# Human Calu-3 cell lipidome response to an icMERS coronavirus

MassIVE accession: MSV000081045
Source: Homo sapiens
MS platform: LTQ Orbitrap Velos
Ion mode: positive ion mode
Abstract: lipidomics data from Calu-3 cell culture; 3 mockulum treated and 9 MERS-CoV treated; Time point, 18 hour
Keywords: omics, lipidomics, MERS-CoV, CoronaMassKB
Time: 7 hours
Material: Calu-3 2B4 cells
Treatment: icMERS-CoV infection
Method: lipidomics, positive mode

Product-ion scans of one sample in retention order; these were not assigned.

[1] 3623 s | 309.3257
Ion m/z, relative abundance %
97.0675, 52
110.8483, 27
123.1252, 40
137.0631, 44
151.0827, 100
175.1302, 14
198.0313, 15
199.2258, 27
211.1131, 60
211.9630, 15
226.2599, 34
251.1394, 26
253.1206, 72
261.2609, 39
265.1576, 24
273.3050, 22

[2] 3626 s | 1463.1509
Ion m/z, relative abundance %
392.6876, 32
393.4655, 35
589.8923, 28
691.8013, 24
713.9838, 20
730.7040, 33
731.9316, 100
732.8013, 84
733.6528, 58
786.9102, 18
886.7820, 24
898.7264, 36
982.9991, 15
983.9996, 51
990.8809, 17
1019.0425, 27
1197.1382, 33
1317.3630, 31

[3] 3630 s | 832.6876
Ion m/z, relative abundance %
184.0179, 33
185.1265, 4
385.2804, 16
386.3409, 24
387.3179, 14
446.3564, 51
447.3990, 100
448.3916, 55
633.7206, 31
647.7929, 24
691.6531, 17
773.5903, 16
774.8426, 8
814.6733, 29

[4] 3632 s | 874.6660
Ion m/z, relative abundance %
183.9651, 100
492.4300, 13
689.7235, 28
814.5358, 48
815.6402, 6

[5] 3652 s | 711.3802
Ion m/z, relative abundance %
319.3236, 25
336.6621, 5
337.3362, 100
339.9742, 26
441.2513, 5
564.6810, 4
565.6163, 53
587.5946, 28
590.5916, 9
591.6345, 49
612.5995, 12
613.6119, 19
692.6099, 6
694.1749, 47

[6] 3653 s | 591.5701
Ion m/z, relative abundance %
95.0855, 4
307.3119, 27
308.2956, 100
309.3274, 25
310.3110, 100
313.2744, 11
325.3223, 41
327.3377, 38
335.2564, 5

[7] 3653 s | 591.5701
Ion m/z, relative abundance %
307.3479, 96
308.3349, 25
309.3792, 100
310.3502, 22
313.3160, 5
325.3607, 30
327.3773, 31
335.3018, 19
572.6887, 5
573.6801, 29

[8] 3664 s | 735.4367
Ion m/z, relative abundance %
183.9876, 41
321.9778, 30
361.4028, 40
379.3585, 100
589.6177, 5
592.6439, 8
593.6392, 17
594.6496, 33
611.5859, 10
615.6171, 7
637.5874, 14
718.2796, 27

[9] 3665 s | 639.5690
Ion m/z, relative abundance %
201.1474, 6
203.1489, 8
267.1804, 6
269.1645, 12
285.1678, 13
307.3452, 5
311.3503, 5
317.3293, 8
333.3874, 8
335.3070, 100
481.3799, 5
547.5587, 20
565.6180, 11
581.6779, 12
583.3789, 5
603.7148, 9
620.8254, 8
621.6599, 61

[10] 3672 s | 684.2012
Ion m/z, relative abundance %
147.0660, 7
149.0452, 30
207.0328, 8
221.0850, 47
223.0643, 7
225.0434, 29
239.0957, 16
266.9996, 8
281.0519, 18
285.0104, 19
299.0623, 14
341.0185, 100
355.0709, 71
359.0294, 82
400.9854, 17
418.9963, 5
429.0895, 44
475.0044, 8

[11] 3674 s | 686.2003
Ion m/z, relative abundance %
149.0452, 30
221.0849, 53
223.0801, 18
225.0434, 30
239.0957, 18
281.0520, 14
341.0184, 65
342.0187, 35
343.0162, 65
355.0708, 70
356.0711, 42
357.0685, 73
359.0295, 54
360.0298, 30
361.0271, 58
429.0894, 50
430.0898, 39
431.0877, 100

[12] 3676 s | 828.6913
Ion m/z, relative abundance %
120.9664, 21
145.9980, 4
164.0087, 31
184.0736, 100
185.0773, 9
186.0781, 5
335.3319, 9
489.2386, 13
648.6284, 5
665.5886, 6
687.5697, 26
785.5469, 27
